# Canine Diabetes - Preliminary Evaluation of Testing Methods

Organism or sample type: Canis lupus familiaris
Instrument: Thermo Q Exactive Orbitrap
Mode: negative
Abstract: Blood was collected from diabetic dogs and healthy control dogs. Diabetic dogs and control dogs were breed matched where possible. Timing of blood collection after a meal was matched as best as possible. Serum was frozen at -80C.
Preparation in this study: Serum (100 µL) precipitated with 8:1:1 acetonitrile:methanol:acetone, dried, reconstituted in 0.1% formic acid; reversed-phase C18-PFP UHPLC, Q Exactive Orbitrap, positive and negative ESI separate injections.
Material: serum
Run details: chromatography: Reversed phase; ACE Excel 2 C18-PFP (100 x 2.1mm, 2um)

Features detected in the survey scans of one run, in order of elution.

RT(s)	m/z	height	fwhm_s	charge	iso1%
9	101.9750	4.2e4	22	-	-
9	174.0043	3.4e4	10	-	-
9	115.9990	6.2e4	31	-	-
9	149.0090	4.9e4	27	-	-
9	189.9992	4.0e4	32	-	-
9	186.0021	3.9e4	15	-	-
9	137.9808	3.3e4	16	-	-
10	138.0309	1.2e5	11	-	-
10	100.9879	8.9e4	6	-	-
10	231.9553	5.1e4	17	-	-
10	132.9699	4.0e4	17	-	-
11	89.0751	7.5e4	6	-	-
11	127.9991	4.7e4	25	-	-
11	115.0148	4.5e4	35	-	-
12	101.0072	4.4e4	32	-	-
14	198.9363	1.5e5	32	-	-
14	100.9879	8.5e4	5	-	-
14	153.9468	4.1e4	20	-	-
16	75.0082	1.1e5	34	-	-
16	257.8191	6.4e4	31	-	-
18	99.0084	4.0e4	30	-	-
18	208.9468	4.3e4	31	-	-
19	88.8989	6.8e4	22	-	-
21	88.9013	6.0e4	4	-	-
22	92.9744	5.1e4	31	-	-
23	148.9546	8.8e4	32	-	-
23	196.9205	7.0e4	31	-	-
23	278.9798	4.0e4	28	-	-
24	134.9939	1.7e5	31	-	-
25	186.9648	1.4e5	30	-	-
25	221.9406	7.8e4	32	-	-
26	178.9833	2.0e5	28	-	-
26	418.9029	1.9e5	31	-	-
26	100.9879	1.0e5	20	-	-
27	96.9693	3.2e5	33	-	-
28	133.0143	1.1e5	29	-	-
28	127.0150	6.1e4	34	-	-
30	118.9873	4.8e4	31	-	-
31	88.9652	1.7e5	27	-	-
31	89.0238	1.1e5	34	-	-
31	176.9360	5.9e4	33	-	-
32	231.9782	3.5e4	28	-	-
34	322.8979	2.1e5	32	-	-
34	197.8079	1.6e5	5	-	-
34	195.8109	1.3e5	5	-	-
34	204.9795	9.5e4	29	-	-
34	199.8050	6.8e4	5	-	-
34	132.9950	6.6e4	27	-	-
34	266.9445	3.7e4	5	-	-
35	298.9166	2.9e5	20	-	-
35	222.9356	1.3e5	31	-	-
35	232.9743	1.2e5	29	-	-
35	314.9187	6.4e4	4	-	-
35	230.9366	6.4e4	4	-	-
35	205.8397	5.3e4	5	-	-
35	207.8366	5.3e4	4	-	-
35	203.9830	3.5e4	24	-	-
35	290.9480	4.6e5	3	-	-
35	146.9611	4.2e5	32	-	-
35	176.9620	3.2e5	5	-	-
35	150.9828	1.8e5	9	-	-
35	216.9299	1.6e5	31	-	-
35	89.0107	1.2e5	8	-	-
35	256.9551	1.2e5	6	-	-
35	150.9627	1.0e5	32	-	-
35	130.9836	9.6e4	3	-	-
35	204.9569	9.5e4	6	-	-
35	148.9495	8.4e4	3	-	-
35	148.9671	7.8e4	6	-	-
35	88.8990	7.7e4	8	-	-
35	240.8969	6.5e4	3	-	-
35	178.9490	5.9e4	34	-	-
35	292.9460	5.7e4	3	-	-
35	286.9202	5.3e4	5	-	-
35	157.9634	4.4e4	3	-	-
35	196.9071	3.9e4	3	-	-
35	168.9490	3.4e4	4	-	-
36	222.9470	9.2e4	31	-	-
36	302.8982	6.9e4	11	-	-
36	286.9335	5.3e4	14	-	-
36	328.9077	4.8e4	20	-	-
36	330.9233	4.5e4	22	-	-
37	378.9181	3.6e5	3	-	-
37	310.9313	3.5e5	3	-	-
37	226.9660	3.1e5	4	1	14
37	128.9805	2.9e5	4	-	-
37	178.9574	2.0e5	6	-	-
37	172.9703	9.9e4	3	-	-
37	244.9284	9.6e4	3	-	-
37	184.9701	8.8e4	3	-	-
37	211.9813	6.5e4	3	-	-
37	199.9811	6.4e4	3	-	-
37	250.9424	4.3e4	2	-	-
38	358.9223	4.8e5	3	-	-
38	294.9533	2.1e5	3	-	-
38	114.9361	1.4e5	2	-	-
38	155.9916	6.5e4	3	-	-
38	356.9061	5.9e4	3	-	-
38	129.9755	3.5e4	3	-	-
39	304.9036	2.3e5	2	-	-
39	128.9597	2.3e5	4	-	-
39	113.9808	1.1e5	3	-	-
40	206.9726	3.6e5	9	-	-
41	638.6085	4.8e5	2	-	-
41	524.6875	4.4e5	2	-	-
41	518.6984	4.3e5	2	-	-
41	686.5399	3.6e5	2	-	-
41	408.7698	3.3e5	2	-	-
41	812.4842	2.6e5	2	-	-
41	595.5845	2.1e5	2	-	-
41	690.5338	1.9e5	2	-	-
41	643.6223	9.5e4	2	-	-
41	304.8323	4.8e5	2	-	-
41	802.4598	4.4e5	2	-	-
41	586.5948	4.4e5	2	-	-
41	630.5775	4.4e5	2	-	-
41	574.6153	4.3e5	2	-	-
41	164.9095	4.3e5	3	-	-
41	302.8349	4.1e5	2	-	-
41	806.4555	4.0e5	2	-	-
41	468.6799	4.0e5	2	-	-
41	470.6775	4.0e5	2	-	-
41	508.6698	3.8e5	2	-	-
41	234.8480	3.8e5	2	-	-
41	354.7594	3.8e5	2	-	-
41	596.6230	3.8e5	2	-	-
41	236.8450	3.7e5	2	-	-
41	362.7910	3.6e5	2	-	-
41	288.7690	3.5e5	3	-	-
41	688.5349	3.4e5	2	-	-
41	576.6583	3.2e5	2	-	-
41	458.6968	3.2e5	2	-	-
41	412.7186	3.1e5	2	-	-
41	478.7086	2.9e5	2	-	-
41	626.5841	2.9e5	2	-	-
41	584.5968	2.8e5	2	-	-
41	420.7503	2.8e5	2	-	-
41	526.6386	2.7e5	2	-	-
41	516.6553	2.6e5	2	-	-
41	528.6364	2.6e5	2	-	-
41	594.6266	2.6e5	2	-	-
41	584.6442	2.2e5	2	-	-
41	422.7469	2.1e5	2	-	-
41	400.7381	1.4e5	2	-	-
42	342.7334	4.5e5	3	-	-
42	556.5971	3.7e5	3	-	-
42	458.6514	3.6e5	3	-	-
42	810.3965	3.4e5	2	-	-
43	224.8188	4.6e5	4	-	-
43	678.5056	4.6e5	3	-	-
43	518.6067	4.2e5	3	-	-
43	448.6680	4.1e5	3	-	-
43	498.6386	4.1e5	3	-	-
43	676.5091	4.1e5	3	-	-
43	460.6489	4.0e5	3	-	-
43	344.7310	4.0e5	2	-	-
43	400.6928	3.4e5	2	-	-
43	462.6456	3.2e5	2	-	-
43	390.7094	3.1e5	3	-	-
43	402.6893	3.1e5	2	-	-
43	520.6058	3.0e5	2	-	-
43	85.0290	2.4e5	3	-	-
43	456.6540	1.4e5	2	-	-
43	649.6333	1.2e5	3	-	-
43	166.8604	4.6e5	4	-	-
43	176.0099	4.4e5	3	-	-
43	140.8726	3.5e5	3	-	-
43	148.0617	3.0e5	3	-	-
43	170.8550	2.6e5	2	-	-
44	189.0039	4.7e5	2	-	-
44	115.0036	4.6e5	3	-	-
44	283.0579	4.6e5	2	-	-
44	157.0141	3.4e5	3	-	-
44	211.0021	3.3e5	3	-	-
44	219.0449	2.9e5	2	-	-
44	141.0195	2.5e5	2	-	-
45	161.0091	4.6e5	3	-	-
45	275.0534	4.5e5	3	-	-
45	240.0331	4.5e5	2	-	-
45	183.0068	4.4e5	3	-	-
45	132.0302	4.2e5	3	-	-
45	365.0897	4.2e5	2	-	-
45	147.0298	4.2e5	4	-	-
45	207.0150	3.9e5	2	-	-
45	239.0413	3.3e5	2	-	-
45	237.0250	3.2e5	2	-	-
45	100.0163	2.7e5	2	-	-
45	160.0380	2.6e5	2	-	-
45	130.9987	2.6e5	3	-	-
45	219.0149	2.4e5	2	-	-
45	99.0084	2.4e5	10	-	-
45	118.0271	7.7e4	3	-	-
45	215.3628	4.1e5	2	-	-
45	547.1693	3.6e5	2	-	-
45	128.0355	3.6e5	5	-	-
45	245.0428	3.1e5	5	-	-
45	167.9974	3.0e5	5	-	-
45	251.0409	2.8e5	5	-	-
45	256.9665	2.7e5	3	-	-
45	381.0850	2.3e5	2	-	-
45	140.9862	1.6e5	5	-	-
45	92.0840	1.3e5	8	-	-
45	157.0087	1.1e5	2	-	-
45	349.0953	9.1e4	2	-	-
45	305.0541	8.5e4	2	-	-
45	130.0510	7.8e4	5	-	-
45	75.0081	4.1e5	3	-	-
45	457.1011	3.9e5	2	-	-
45	352.0941	3.8e5	2	-	-
45	249.0418	2.3e5	3	-	-
45	157.0271	2.1e5	2	-	-
45	225.9865	1.8e5	2	-	-
45	94.9804	1.3e5	4	-	-
45	313.0417	1.3e5	3	-	-
45	250.0936	1.3e5	3	-	-
45	172.0059	8.2e4	2	-	-
46	156.8954	3.7e5	5	-	-
46	138.9707	3.2e5	4	-	-
46	256.0597	3.0e5	5	-	-
46	114.9843	2.7e5	2	-	-
46	257.0538	2.7e5	3	-	-
46	263.0211	2.6e5	2	-	-
46	288.0530	2.0e5	2	-	-
46	81.9777	1.1e5	4	-	-
46	178.8153	1.1e5	3	-	-
46	221.9972	4.6e5	2	-	-
46	309.0637	4.1e5	2	-	-
46	344.1022	4.0e5	2	-	-
46	166.0344	3.7e5	2	-	-
46	307.0474	2.6e5	2	-	-
46	187.0189	2.5e5	4	-	-
46	171.0412	2.0e5	3	-	-
46	252.0660	2.0e5	3	-	-
46	258.0561	1.3e5	4	-	-
46	144.8696	1.3e5	3	-	-
46	175.0472	1.1e5	4	-	-
46	335.0232	8.8e4	3	-	-
46	343.0899	8.5e4	4	-	-
46	221.9507	7.1e4	2	-	-
47	179.0198	4.8e5	4	-	-
47	194.9856	4.2e5	2	-	-
47	164.8360	3.6e5	5	-	-
47	201.8022	3.5e5	2	-	-
47	377.0856	3.3e5	5	-	-
47	293.0707	3.0e5	3	-	-
47	154.9189	2.6e5	3	-	-
47	175.0851	2.5e5	2	-	-
47	196.0286	2.3e5	4	-	-
47	307.1148	1.9e5	4	-	-
47	269.0149	1.9e5	2	-	-
47	193.8156	1.8e5	2	-	-
47	218.0781	1.8e5	2	-	-
47	346.0907	1.8e5	2	-	-
47	172.0730	1.7e5	2	-	-
47	166.0179	1.7e5	4	-	-
47	204.9054	1.6e5	2	-	-
47	74.9613	1.3e5	8	-	-
47	300.0380	1.1e5	6	-	-
47	167.0127	1.1e5	4	-	-
47	205.0830	9.7e4	2	-	-
47	158.8468	8.6e4	3	-	-
47	206.9022	7.3e4	4	-	-
47	280.1036	5.6e4	2	-	-
48	266.9812	4.4e5	3	-	-
48	247.0069	2.9e5	3	-	-
48	260.1250	2.6e5	3	-	-
48	237.0840	2.5e5	3	-	-
48	333.0595	2.1e5	5	-	-
48	201.9685	1.6e5	25	-	-
48	253.0496	1.2e5	2	-	-
48	78.9853	1.1e5	4	-	-
48	89.0752	7.9e4	4	-	-
48	283.1044	7.8e4	5	-	-
48	212.0233	7.5e4	2	-	-
48	351.0558	6.6e4	3	-	-
48	118.9519	6.1e4	4	-	-
48	197.0134	3.9e4	4	-	-
48	166.0288	3.9e5	3	-	-
48	220.0320	3.4e5	2	-	-
48	140.0101	2.8e5	3	-	-
48	156.0294	2.6e5	3	-	-
48	132.8680	2.5e5	11	-	-
48	121.9441	2.2e5	4	-	-
48	112.0153	2.0e5	3	-	-
48	89.0099	2.0e5	4	-	-
48	155.0214	1.9e5	2	-	-
48	188.0315	1.9e5	3	-	-
48	214.0388	1.8e5	4	-	-
48	153.9981	1.1e5	3	-	-
48	101.9807	1.1e5	4	-	-
48	111.0198	9.6e4	3	-	-
48	196.9104	9.2e4	2	-	-
48	530.2203	8.3e4	2	-	-
48	148.0253	8.1e4	3	-	-
48	307.0846	6.1e4	4	-	-
48	260.0884	5.9e4	5	-	-
48	92.0251	5.6e4	24	-	-
48	115.9989	5.5e4	9	-	-
48	138.9650	5.2e4	10	-	-
48	90.0272	4.5e4	2	-	-
48	272.9536	4.4e4	3	-	-
48	118.9922	4.0e4	5	-	-
49	296.0621	3.0e5	3	-	-
49	226.0566	9.9e4	3	-	-
50	184.0745	4.7e5	3	-	-
50	176.0428	4.0e5	3	-	-
50	189.0881	2.2e5	4	-	-
50	297.0463	2.1e5	4	-	-
50	253.0573	1.7e5	3	-	-
50	355.0879	1.6e5	6	-	-
50	228.0645	1.4e5	3	-	-
50	253.0199	1.4e5	4	-	-
50	163.0614	1.2e5	5	-	-
50	84.9507	1.1e5	6	-	-
50	175.0722	1.1e5	4	-	-
50	310.0777	7.4e4	5	-	-
50	88.8994	6.8e4	5	-	-
50	129.9759	6.4e4	4	-	-
50	205.0354	5.6e4	4	-	-
50	170.8710	5.0e4	3	-	-
50	277.0533	4.9e4	2	-	-
50	210.0077	4.4e4	4	-	-
50	216.0101	3.4e5	3	-	-
50	273.1205	3.3e5	3	-	-
50	114.0197	3.2e5	5	-	-
50	235.0096	2.5e5	4	-	-
50	237.9922	2.3e5	4	-	-
50	369.0672	2.1e5	7	1	11
50	182.0297	2.1e5	3	-	-
50	131.0099	1.8e5	3	-	-
50	218.0070	1.7e5	3	-	-
50	152.9864	1.4e5	4	-	-
50	319.0798	1.1e5	3	-	-
50	162.9773	9.6e4	3	-	-
50	100.0400	7.8e4	3	-	-
50	373.0985	6.6e4	4	-	-
50	172.9703	6.4e4	8	-	-
50	202.9694	6.3e4	23	-	-
50	329.1090	6.1e4	3	-	-
50	246.9705	4.2e4	22	-	-
50	387.0782	4.1e4	4	-	-
50	302.9974	3.8e4	3	-	-
50	104.0352	3.8e4	7	-	-
50	299.0984	3.5e4	3	-	-
50	183.0066	3.4e4	5	-	-
50	262.0572	3.4e4	4	-	-
50	86.0243	3.4e4	4	-	-
51	164.9272	3.5e5	5	-	-
51	318.9918	2.0e5	4	-	-
51	114.0560	1.8e5	4	-	-
51	211.0282	1.8e5	3	-	-
51	340.9737	1.2e5	3	-	-
51	203.0672	1.1e5	3	-	-
51	239.0411	1.0e5	4	-	-
51	158.0459	1.0e5	4	-	-
51	127.0515	9.9e4	4	-	-
51	166.9244	9.8e4	6	-	-
51	128.9806	9.8e4	23	-	-
51	304.9819	9.5e4	4	-	-
51	261.0422	8.5e4	4	-	-
51	171.0425	8.2e4	4	-	-
51	239.0773	8.1e4	3	-	-
51	118.9873	7.4e4	24	-	-
51	136.8629	7.0e4	10	-	-
51	96.0088	6.7e4	8	-	-
51	286.9554	6.2e4	3	-	-
51	176.0201	6.0e4	5	-	-
51	180.8811	5.8e4	7	-	-
51	101.0072	5.0e4	8	-	-
51	222.0620	4.9e4	3	-	-
51	190.0253	4.7e4	3	-	-
51	170.9443	4.4e4	4	-	-
51	127.9990	4.1e4	6	-	-
51	189.9992	4.0e4	8	-	-
51	326.9644	3.7e4	5	-	-
51	160.0249	3.5e4	9	-	-
51	296.9838	3.5e4	4	-	-
51	99.0198	3.4e4	12	-	-
52	312.9426	3.5e5	7	-	-
52	182.0129	2.4e5	4	-	-
52	118.9421	1.8e5	7	-	-
52	178.8841	1.5e5	8	-	-
52	143.0462	1.4e5	4	-	-
52	132.0126	1.1e5	3	-	-
52	208.9169	1.0e5	5	-	-
52	418.9027	9.4e4	6	-	-
52	258.9237	8.9e4	4	-	-
52	83.0133	8.4e4	22	-	-
52	279.0830	8.1e4	4	-	-
52	204.0986	7.5e4	3	-	-
52	181.0715	7.4e4	3	-	-
52	204.9796	7.2e4	5	-	-
52	136.9324	6.8e4	6	-	-
52	259.9861	6.7e4	3	-	-
52	401.0933	6.2e4	3	-	-
52	424.9202	6.2e4	5	-	-
52	255.0351	5.6e4	5	-	-
52	231.9553	5.6e4	6	-	-
52	252.9068	5.6e4	4	-	-
52	334.9566	5.6e4	5	-	-
